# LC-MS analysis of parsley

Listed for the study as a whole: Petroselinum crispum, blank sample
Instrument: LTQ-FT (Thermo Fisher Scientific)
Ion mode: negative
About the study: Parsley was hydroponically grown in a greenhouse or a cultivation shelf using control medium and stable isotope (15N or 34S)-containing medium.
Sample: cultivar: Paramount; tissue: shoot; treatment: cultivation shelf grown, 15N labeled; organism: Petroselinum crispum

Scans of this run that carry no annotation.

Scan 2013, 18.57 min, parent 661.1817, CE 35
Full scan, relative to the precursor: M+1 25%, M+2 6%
ProductMz  int (%)
317.293  3
394.227  2
411.251  3
412.112  3
454.211  7
471.284  31
472.317  33
493.444  2
496.183  5
499.424  3
513.274  11
514.263  13
526.489  2
536.441  3
567.252  12
568.258  19
569.061  3
570.192  4
583.216  3
585.165  16
586.334  43
601.358  7
602.446  17
618.801  3
620.195  8
629.289  29
630.215  100
643.265  10
644.377  37

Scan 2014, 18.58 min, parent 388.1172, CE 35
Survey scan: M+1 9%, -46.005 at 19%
ProductMz  int (%)
341.121  8
342.219  100

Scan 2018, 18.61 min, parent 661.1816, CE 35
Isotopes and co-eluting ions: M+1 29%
ProductMz  int (%)
381.044  3
386.400  3
394.284  3
411.047  2
412.154  3
429.111  4
430.200  3
435.018  2
436.261  3
453.196  8
454.355  4
471.199  28
472.220  56
495.452  2
496.244  3
513.241  17
514.237  18
525.767  2
526.382  2
536.216  2
567.257  8
568.260  10
570.386  3
585.294  13
586.261  42
601.420  2
602.382  18
619.534  3
620.449  6
629.350  18
630.325  100
643.229  6
644.362  35

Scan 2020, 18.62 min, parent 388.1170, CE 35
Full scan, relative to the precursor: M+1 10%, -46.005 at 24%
ProductMz  int (%)
341.212  12
342.229  100

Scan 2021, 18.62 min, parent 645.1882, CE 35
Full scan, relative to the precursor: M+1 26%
ProductMz  int (%)
316.940  3
359.085  4
381.268  6
403.326  3
453.202  23
480.666  3
481.442  3
507.574  5
511.195  2
513.323  51
535.232  4
567.341  40
571.352  3
585.366  100
595.571  3
598.819  3
603.309  7

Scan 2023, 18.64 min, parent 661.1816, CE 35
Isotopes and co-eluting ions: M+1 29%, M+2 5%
ProductMz  int (%)
279.099  3
317.250  3
381.032  3
411.277  4
412.170  5
436.306  3
453.489  12
454.315  7
471.192  62
472.290  54
473.495  2
494.443  3
495.369  2
496.307  4
513.388  21
514.358  8
526.253  8
536.115  4
543.262  3
567.426  6
568.190  8
570.300  8
585.222  29
586.320  43
587.287  2
588.461  4
601.480  9
602.318  11
611.289  5
612.384  3
619.095  3
620.262  14
629.237  60
630.294  100
643.366  10
644.427  27

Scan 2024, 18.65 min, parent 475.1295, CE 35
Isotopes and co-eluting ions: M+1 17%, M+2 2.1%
ProductMz  int (%)
133.151  100
133.863  21
227.132  41
271.219  15
341.971  73
378.008  63
389.824  45
391.944  32
405.380  45
413.280  12
414.843  12
415.983  9
430.285  24
433.236  6
443.944  58
457.951  43

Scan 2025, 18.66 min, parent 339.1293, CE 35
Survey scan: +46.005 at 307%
ProductMz  int (%)
100.863  2
160.853  6
207.137  100
233.101  2
255.138  4
293.159  3
295.062  2
321.110  4

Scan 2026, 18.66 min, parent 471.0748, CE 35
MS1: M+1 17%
ProductMz  int (%)
341.142  16
349.158  3
387.058  40
395.236  2
425.012  100

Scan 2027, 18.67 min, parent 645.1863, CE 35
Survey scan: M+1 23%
ProductMz  int (%)
289.265  2
371.347  2
381.225  6
420.941  3
435.169  3
453.377  3
469.092  5
470.873  3
511.085  2
513.234  40
540.211  3
567.317  24
585.295  100
603.191  7
626.862  2

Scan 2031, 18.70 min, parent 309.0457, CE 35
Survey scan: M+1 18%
ProductMz  int (%)
114.976  8
129.021  6
132.958  100
175.010  20
181.079  2
249.003  2
257.038  10
262.934  7
275.229  19
290.205  2
291.125  17

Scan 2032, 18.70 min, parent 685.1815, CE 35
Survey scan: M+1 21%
ProductMz  int (%)
217.019  2
303.167  3
321.175  5
343.118  6
345.006  4
363.211  5
521.218  22
539.266  7
581.281  12
625.239  18
667.171  100

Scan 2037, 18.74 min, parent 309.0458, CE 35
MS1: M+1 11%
ProductMz  int (%)
114.894  9
128.910  9
132.900  100
174.997  12
179.065  3
181.063  2
187.061  2
249.015  4
257.119  14
263.015  5
265.121  3
275.120  29
291.128  21

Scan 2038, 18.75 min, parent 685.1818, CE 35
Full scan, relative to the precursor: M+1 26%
ProductMz  int (%)
217.160  4
303.153  5
321.138  6
343.087  5
344.912  3
363.250  2
479.160  5
521.245  15
537.427  3
539.247  10
581.209  14
609.160  3
625.232  8
667.266  100

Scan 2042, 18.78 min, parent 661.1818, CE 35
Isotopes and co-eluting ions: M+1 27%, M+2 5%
ProductMz  int (%)
403.110  2
411.410  2
435.121  2
453.165  7
471.318  69
495.375  5
513.294  17
525.259  3
535.129  2
567.296  14
569.233  2
585.290  39
601.327  13
611.291  2
619.309  7
629.227  100
643.325  30

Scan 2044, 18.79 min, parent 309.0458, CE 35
ProductMz  int (%)
114.934  4
128.921  7
132.949  100
147.036  4
172.997  6
175.056  20
186.998  2
237.073  5
257.139  17
262.964  5
265.030  2
275.200  14
291.050  23

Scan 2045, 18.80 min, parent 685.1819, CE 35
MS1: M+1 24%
ProductMz  int (%)
303.011  7
320.856  3
342.931  11
345.086  5
479.261  4
521.263  19
538.993  11
581.326  10
609.163  5
622.081  3
625.224  28
667.286  100

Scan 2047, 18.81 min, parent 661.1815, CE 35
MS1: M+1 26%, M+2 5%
ProductMz  int (%)
317.163  2
381.087  3
411.188  2
453.253  7
471.361  64
495.283  4
513.288  17
567.200  14
569.229  2
585.397  30
601.386  14
619.378  12
629.308  100
643.264  22

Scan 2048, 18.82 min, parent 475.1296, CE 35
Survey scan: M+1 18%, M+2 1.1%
ProductMz  int (%)
133.079  6
188.825  8
259.129  9
295.145  11
303.066  18
313.174  6
317.035  6
333.200  8
339.249  9
341.157  39
350.940  19
371.977  15
385.387  40
397.276  6
415.112  15
428.979  100
430.053  7
431.192  10
439.079  22
456.786  36
457.448  26

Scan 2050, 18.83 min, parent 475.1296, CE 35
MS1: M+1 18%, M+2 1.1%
ProductMz  int (%)
159.170  7
314.088  31
342.384  13
344.022  18
361.089  14
385.343  8
386.225  15
413.215  28
415.273  26
420.166  22
430.027  95
431.997  21
432.898  7
450.017  41
457.652  100
458.360  22

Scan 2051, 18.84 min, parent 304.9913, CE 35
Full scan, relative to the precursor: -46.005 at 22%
ProductMz  int (%)
114.910  7
132.995  100
245.108  6
259.014  5
287.094  4

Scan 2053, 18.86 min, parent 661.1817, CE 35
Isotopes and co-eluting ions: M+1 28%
ProductMz  int (%)
381.201  3
411.179  4
435.223  4
453.230  11
471.247  59
495.250  4
507.082  2
513.285  14
525.318  3
567.228  15
585.253  41
601.202  9
611.268  2
619.387  12
629.238  100
643.330  28

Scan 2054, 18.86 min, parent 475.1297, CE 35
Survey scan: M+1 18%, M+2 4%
ProductMz  int (%)
257.109  9
285.058  9
298.941  100
301.109  34
328.988  44
336.928  16
339.231  11
342.210  44
344.359  6
346.937  7
359.085  19
369.009  66
370.761  17
385.406  52
386.914  9
391.244  11
403.060  30
407.166  25
413.042  25
428.960  93
437.141  60
457.336  74

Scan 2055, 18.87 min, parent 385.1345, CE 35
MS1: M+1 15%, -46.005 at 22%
ProductMz  int (%)
339.149  100

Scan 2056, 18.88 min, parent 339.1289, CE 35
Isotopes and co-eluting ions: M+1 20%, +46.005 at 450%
ProductMz  int (%)
100.931  2
113.134  3
159.025  3
160.967  8
207.104  100
254.944  3
293.093  5
295.094  2
321.026  3

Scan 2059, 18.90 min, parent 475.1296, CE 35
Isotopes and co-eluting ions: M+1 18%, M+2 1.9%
ProductMz  int (%)
133.112  15
175.200  5
240.839  5
267.167  5
270.911  13
275.058  13
289.061  13
293.039  14
295.270  18
329.253  34
341.165  74
344.179  6
361.072  16
369.117  9
385.115  59
387.292  21
391.033  9
395.389  11
401.074  13
428.035  16
429.034  100
430.985  48
456.867  29
458.021  16

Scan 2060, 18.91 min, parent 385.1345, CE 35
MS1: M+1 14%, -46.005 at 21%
ProductMz  int (%)
339.156  100

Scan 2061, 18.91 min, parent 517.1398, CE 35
ProductMz  int (%)
174.976  100
327.092  15
341.042  58
343.101  29
383.132  5
388.904  15
433.017  19
499.003  65

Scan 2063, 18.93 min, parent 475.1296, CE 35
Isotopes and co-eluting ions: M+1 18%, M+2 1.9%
ProductMz  int (%)
133.991  44
227.900  6
342.116  10
342.816  13
372.123  20
386.403  16
392.094  24
430.096  71
432.240  28
433.785  9
446.284  22
457.855  100
458.792  15

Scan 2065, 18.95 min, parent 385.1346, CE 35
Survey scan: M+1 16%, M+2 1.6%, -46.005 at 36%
ProductMz  int (%)
339.170  100
